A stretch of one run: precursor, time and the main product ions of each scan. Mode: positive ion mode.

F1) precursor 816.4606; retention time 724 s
dominant [>30%]: m/z 524.6351 525.3389 631.5156 632.5073 658.3939 673.3918 711.1327 718.4479 732.1442 754.3683 757.2111 763.4318 770.5981 772.2375 784.4602 788.5908 792.9904 794.0526 798.2686 801.2491 807.3387 811.2191 813.0687
intermediate [10-30%]: m/z 310.2915 421.3133 504.3150 531.2114 622.3616 650.6387 681.3090 713.3179 727.4092 728.5723 738.2050 756.3325 799.3628

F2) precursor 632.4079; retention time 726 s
dominant [>30%]: m/z 572.2189 614.2349 615.2388
intermediate [10-30%]: m/z 298.3451 341.3251 496.9961 532.6621 533.5088 570.7684 575.0284 576.1870 610.8937 617.3599
minor [<10%]: m/z 146.0763 163.0432 292.2776 293.2959 332.2855 338.3154 348.2289 350.4186 409.2990 452.2362 495.3170 499.9638 523.8675 557.4998 558.6123 561.1362 573.3335 589.3597 590.4492 602.3366 604.3388 612.5891 616.3577

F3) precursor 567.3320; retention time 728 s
dominant [>30%]: m/z 509.2938
intermediate [10-30%]: m/z 550.2747
minor [<10%]: m/z 482.3336 512.3809 549.5264 558.6984

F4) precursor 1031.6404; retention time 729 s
dominant [>30%]: m/z 974.4624 975.4730 976.4174
intermediate [10-30%]: m/z 545.0255 919.2897 1013.7076 1014.8917
minor [<10%]: m/z 529.1776 541.8912 547.3663 648.6688 661.2938 683.6134 709.8145 751.0317 813.6313 915.5430 924.4254 925.6194 933.5452 935.5521 942.6989 970.4915 971.4122 977.0568 978.7899 985.5068 988.0496 989.4855 1001.2684 1010.6381 1017.1600 1027.8099

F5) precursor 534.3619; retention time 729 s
dominant [>30%]: m/z 376.1752 377.1776 432.2372 433.2405
intermediate [10-30%]: m/z 375.1718 489.3022
minor [<10%]: m/z 195.0024 319.1088 320.1119 321.1151 340.2914 431.2328 488.2995 534.3638

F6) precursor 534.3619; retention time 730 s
dominant [>30%]: m/z 488.4566 489.3870
intermediate [10-30%]: m/z 270.0257 370.3833 432.1838 433.3940 478.3086 505.9453
minor [<10%]: m/z 223.9807 334.2125 369.3669 376.1997 380.1769 390.3958 398.3425 400.3742 420.2081 422.0524 460.3093 461.2826 474.3012 476.2159 479.2242 486.3728 490.2037 497.5515 503.3137 516.2753 517.3121 527.1694

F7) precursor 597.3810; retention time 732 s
dominant [>30%]: m/z 249.2631 313.1980 370.2908 408.4093 417.2567 509.3298 541.4633 542.2487 562.1906 579.4445 580.2554
intermediate [10-30%]: m/z 257.0655 289.2379 364.3601 433.1411 437.4343 453.2158 468.3001 476.2458 484.2621 485.2531 501.4620 510.2259 523.1746 535.9163 555.6528 583.4622

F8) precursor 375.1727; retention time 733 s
dominant [>30%]: m/z 263.0467 319.1092 375.1718

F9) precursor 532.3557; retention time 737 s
dominant [>30%]: m/z 375.1715 376.1754 432.2377
intermediate [10-30%]: m/z 320.1123
minor [<10%]: m/z 195.0028 319.1092 431.2343 488.3006

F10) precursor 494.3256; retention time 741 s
dominant [>30%]: m/z 439.3003 452.1037
intermediate [10-30%]: m/z 412.9782 467.2782 476.3789
minor [<10%]: m/z 438.0158

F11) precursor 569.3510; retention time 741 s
dominant [>30%]: m/z 475.1722 511.2859 513.2242 531.2350
intermediate [10-30%]: m/z 457.1620 510.2788
minor [<10%]: m/z 104.1069 133.8678 207.8064 215.0794 218.0393 324.3571 350.1693 368.0586 375.1536 423.8831 431.2230 476.1742 481.8641 482.2346 505.3207 509.2672 514.2318 522.5690 527.2720 532.2379 545.2856 563.2968

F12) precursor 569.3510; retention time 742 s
dominant [>30%]: m/z 513.2282
intermediate [10-30%]: m/z 514.1595
minor [<10%]: m/z 457.3044 509.2471 511.4068 527.3566 531.3334 560.3043

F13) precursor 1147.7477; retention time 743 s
dominant [>30%]: m/z 371.1436 484.5376 617.0743 634.8729 959.4479 1086.4519 1096.5845 1102.8951 1108.4089 1113.0077 1119.1992 1121.3804 1125.1323 1126.1383 1128.9303 1129.9803 1131.4844 1132.9921 1135.8088 1139.1385 1146.2295
intermediate [10-30%]: m/z 531.2831 800.2616 904.0476 999.3163 1104.4312 1109.2855 1117.3678 1118.4271 1145.3435
minor [<10%]: m/z 605.6099

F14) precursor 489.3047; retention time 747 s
dominant [>30%]: m/z 376.1750 377.1776
intermediate [10-30%]: m/z 320.1124 321.1151
minor [<10%]: m/z 319.1117 375.1736 433.2404

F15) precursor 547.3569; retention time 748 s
dominant [>30%]: m/z 487.2525 529.3262 530.4761
intermediate [10-30%]: m/z 208.0464 442.4053 449.3223 460.1856 488.2261 516.7625 517.4456 538.4626
minor [<10%]: m/z 167.0714 208.9051 283.1636 327.2047 336.3587 353.9583 400.3024 404.1051 406.3914 419.4286 420.4420 427.0800 436.7226 443.3206 455.4021 460.9654 475.3504 479.3111 483.2490 503.1702 506.1350 525.2841 531.3332

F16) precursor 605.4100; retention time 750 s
dominant [>30%]: m/z 547.3743 605.4179
intermediate [10-30%]: m/z 265.1873 363.2357 587.3000
minor [<10%]: m/z 149.1326 151.1378 165.2067 205.1746 247.0927 249.1955 266.2831 267.2018 271.2762 289.2361 317.0508 321.2979 323.1122 325.3651 345.3666 443.3720 488.4268 531.2953 545.1431 546.3600 549.4118 562.4313 588.2983

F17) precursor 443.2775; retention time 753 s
dominant [>30%]: m/z 145.0611 299.1879 343.2554 355.2250
intermediate [10-30%]: m/z 443.2766
minor [<10%]: m/z 145.9434 255.2136 323.2084 425.2137

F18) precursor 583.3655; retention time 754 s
dominant [>30%]: m/z 525.2518 543.2535
intermediate [10-30%]: m/z 97.0761
minor [<10%]: m/z 94.9420 208.0590 219.1737 223.7790 273.9169 303.0860 351.0311 376.1603 431.2188 446.2686 454.7858 494.2090 548.0150 561.2649

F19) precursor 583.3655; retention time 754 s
dominant [>30%]: m/z 525.2442 565.2886
intermediate [10-30%]: m/z 526.2503
minor [<10%]: m/z 339.3212 341.2893 409.1789 412.6815 443.7506 449.2382 454.1155 480.1183 485.1811 487.3014 507.1953 509.1407 523.1599 539.1754 547.2192 554.0734 566.5064

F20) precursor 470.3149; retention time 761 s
dominant [>30%]: m/z 104.1070 184.0731 185.0768 186.0775
intermediate [10-30%]: m/z 105.1104
minor [<10%]: m/z 106.1109 124.9998 286.2459 287.2478 409.1727 452.3031 470.3152

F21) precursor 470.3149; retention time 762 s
dominant [>30%]: m/z 452.3652
intermediate [10-30%]: m/z 184.2351
minor [<10%]: m/z 104.1315 105.1421 185.1058 186.1513 409.4570 410.2056 414.1468 426.3022 443.1944 450.3229 453.5552

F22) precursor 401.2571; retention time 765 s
dominant [>30%]: m/z 143.0104 199.0726 200.0762 201.0773
intermediate [10-30%]: m/z 98.9844 101.0961 102.0995 145.0147 300.1636 301.1664
minor [<10%]: m/z 118.0893 144.0133 171.8375 179.1032 235.9949 245.1018 284.0579 290.8454 332.3728 375.1558

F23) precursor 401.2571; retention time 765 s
dominant [>30%]: m/z 300.1100 301.0941
intermediate [10-30%]: m/z 299.1336
minor [<10%]: m/z 198.9911 199.9884 200.9940

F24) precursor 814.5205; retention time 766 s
dominant [>30%]: m/z 629.6038 796.9279
intermediate [10-30%]: m/z 184.0088 392.4566 607.9086 683.7841 716.7207 727.7802 750.8728 755.4539 757.0222 761.4672 770.9724 784.8704 796.0779 800.9674 806.0231
minor [<10%]: m/z 210.0655 318.0470 327.9781 363.2874 398.2411 482.4530 522.3440 531.3822 563.6895 573.3483 591.5657 605.5461 624.2904 647.4926 683.0634 751.7865 758.2853 777.0654 790.9824

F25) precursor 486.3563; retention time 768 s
dominant [>30%]: m/z 399.2264 431.2640
intermediate [10-30%]: m/z 375.2861
minor [<10%]: m/z 274.2004 313.2397 364.3250 367.1660 401.0737 432.2220 441.4903 468.5465

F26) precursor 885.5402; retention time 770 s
dominant [>30%]: m/z 784.2095 798.5500 811.7142 828.5891 849.8744 867.4465
intermediate [10-30%]: m/z 478.8684 509.3679 516.8528 556.2907 563.0082 607.2288 643.5536 652.2106 679.4508 697.2155 700.6637 705.3706 708.5007 726.2898 764.5848 773.2089 785.2426 786.3569 795.5354 801.0128 807.3956 822.6094 825.4038 826.2731 840.1128 850.6714 858.7787 860.6141 868.5443 870.8846

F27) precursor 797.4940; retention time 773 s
dominant [>30%]: m/z 537.4911 615.6157 699.5394 753.3450 779.5294
intermediate [10-30%]: m/z 277.2824 387.2705 533.8646 590.8175 598.2039 603.0984 625.7856 652.1267 653.7714 680.2543 685.6023 686.4601 700.3767 724.1199 725.3239 736.6874 760.8074 767.3605 775.2394 776.9259 794.9597
minor [<10%]: m/z 311.0106 395.2474 442.7970 471.1596 515.3693 554.4377 641.7330 673.4999 738.4594 791.4401

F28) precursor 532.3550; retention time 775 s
dominant [>30%]: m/z 487.3123
intermediate [10-30%]: m/z 431.2288 515.3639
minor [<10%]: m/z 473.2122

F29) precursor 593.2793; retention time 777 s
dominant [>30%]: m/z 194.9414 399.2354 575.3385
intermediate [10-30%]: m/z 533.2396 552.2661
minor [<10%]: m/z 155.0620 254.3165 477.4005 487.4665 488.3282 495.3326 506.1897 507.2251 519.3163 531.0575 532.2692 535.1234 537.4669 548.9980 550.3160 563.2136 572.4537 574.4321 576.2686 583.7639 584.4969

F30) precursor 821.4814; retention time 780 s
dominant [>30%]: m/z 707.5360 723.6774 734.8032 803.4576
intermediate [10-30%]: m/z 733.3911 738.8600 761.3041 762.1809 775.5906 777.8634 782.1626 790.5334
minor [<10%]: m/z 517.5164 539.3575 543.1277 545.4982 561.5410 567.1204 636.6138 641.1801 676.1454 679.5382 684.3872 691.2875 702.2104 713.3225 717.9014 724.3999 750.3735 760.4637 777.1420 779.4846 785.3304 792.2667 804.6941 812.7992

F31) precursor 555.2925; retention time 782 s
dominant [>30%]: m/z 155.0103 198.9742 313.2733 463.2195
intermediate [10-30%]: m/z 157.1335 481.2173 499.0358
minor [<10%]: m/z 98.9842 128.1165 151.9036 211.2134 242.0988 317.0650 356.2384 468.8652 489.9677

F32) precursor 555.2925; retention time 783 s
dominant [>30%]: m/z 537.2541
intermediate [10-30%]: m/z 313.2156 463.2459
minor [<10%]: m/z 198.9618 401.3185 470.2502 481.2164 495.2597 499.1600 536.3967 538.1625

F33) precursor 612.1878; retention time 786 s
dominant [>30%]: m/z 556.1940 594.0826 596.0216
intermediate [10-30%]: m/z 285.8923 299.0697 355.9432 431.2192 432.2791 478.3945 509.2580 548.1299 553.1191 599.9841 608.1724
minor [<10%]: m/z 324.3947 336.9571 355.1702 376.2601 429.3852 435.2737 468.3975 479.9378 491.9046 537.8760 552.4053 554.3381 555.4259 568.3467 582.5490 584.2963 595.3144 607.1577 609.1012

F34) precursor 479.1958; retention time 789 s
dominant [>30%]: m/z 423.1336
intermediate [10-30%]: m/z 447.1823
minor [<10%]: m/z 193.0139 367.0766

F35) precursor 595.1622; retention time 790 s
dominant [>30%]: m/z 335.1450 415.2125 539.1361 565.1627
intermediate [10-30%]: m/z 279.1093 282.9769 388.9623 406.9501 483.0730 509.1017 566.1503 577.3188
minor [<10%]: m/z 159.0919 213.2395 215.1184 223.0300 243.2509 265.0389 271.1836 321.0565 339.1975 353.2830 356.9490 449.3086 489.1305 507.4105 510.1859 521.2229 540.2511 576.4208

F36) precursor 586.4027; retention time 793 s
dominant [>30%]: m/z 526.1977 568.3525 569.3978
intermediate [10-30%]: m/z 487.4184 527.2028 544.2289 545.2852
minor [<10%]: m/z 201.1472 244.3072 274.1013 285.0401 340.1819 349.2786 378.9361 433.3240 448.3030 454.7569 470.6708 474.0426 501.0113 504.0952 513.8539 522.3823 525.2811 528.8748 530.2421 531.3602 532.8680 537.9654 542.5671 550.2505 551.2736 555.9742 570.6057 571.2422 576.8477

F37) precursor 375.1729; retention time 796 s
dominant [>30%]: m/z 263.0466 319.1092 375.1718

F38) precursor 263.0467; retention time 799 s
dominant [>30%]: m/z 245.1949 263.0487
intermediate [10-30%]: m/z 203.1971
minor [<10%]: m/z 142.9433 163.1528 167.2024 189.0435 204.9653 207.1686 239.7957

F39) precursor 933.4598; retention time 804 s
dominant [>30%]: m/z 447.2154 487.2143
intermediate [10-30%]: m/z 375.2202 391.0319 431.2399
minor [<10%]: m/z 300.8799 319.0607 334.9929 748.9464 846.5179 873.1366 875.2423 902.4867 913.2295 915.4783 916.4362 924.6290 929.1801

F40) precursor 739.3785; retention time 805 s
dominant [>30%]: m/z 437.4195 641.5636 679.4255 680.4053 720.5436 721.4873
intermediate [10-30%]: m/z 293.2070 392.3897 417.4088 441.5411 476.2755 509.3446 516.9253 523.0941 531.2782 532.3405 555.7539 586.2947 632.3278 665.5382 666.4574 678.7673 683.6508 694.5104 722.2388 731.3511 733.3110 736.5203
minor [<10%]: m/z 309.2485 438.3591 505.3960 538.5352 543.2890 549.3005 624.2048 625.5869

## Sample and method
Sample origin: Homo sapiens
Instrument: LTQ Orbitrap Velos
Preparation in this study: MPLEx chloroform/methanol extraction of cell monolayers; lipid (organic) phase analysed by LC-MS/MS on an LTQ Orbitrap Velos, positive mode, C18 (HSST3) column.
Run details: treatment: mock infection; material: cultured lung cells, lipid extract; strain: Calu-3; time: 36 h; method: lipidomics LC-MS/MS, positive mode, C18 column, LTQ Orbitrap Velos; extract: MPLEx chloroform/methanol, organic phase (lipids)
Data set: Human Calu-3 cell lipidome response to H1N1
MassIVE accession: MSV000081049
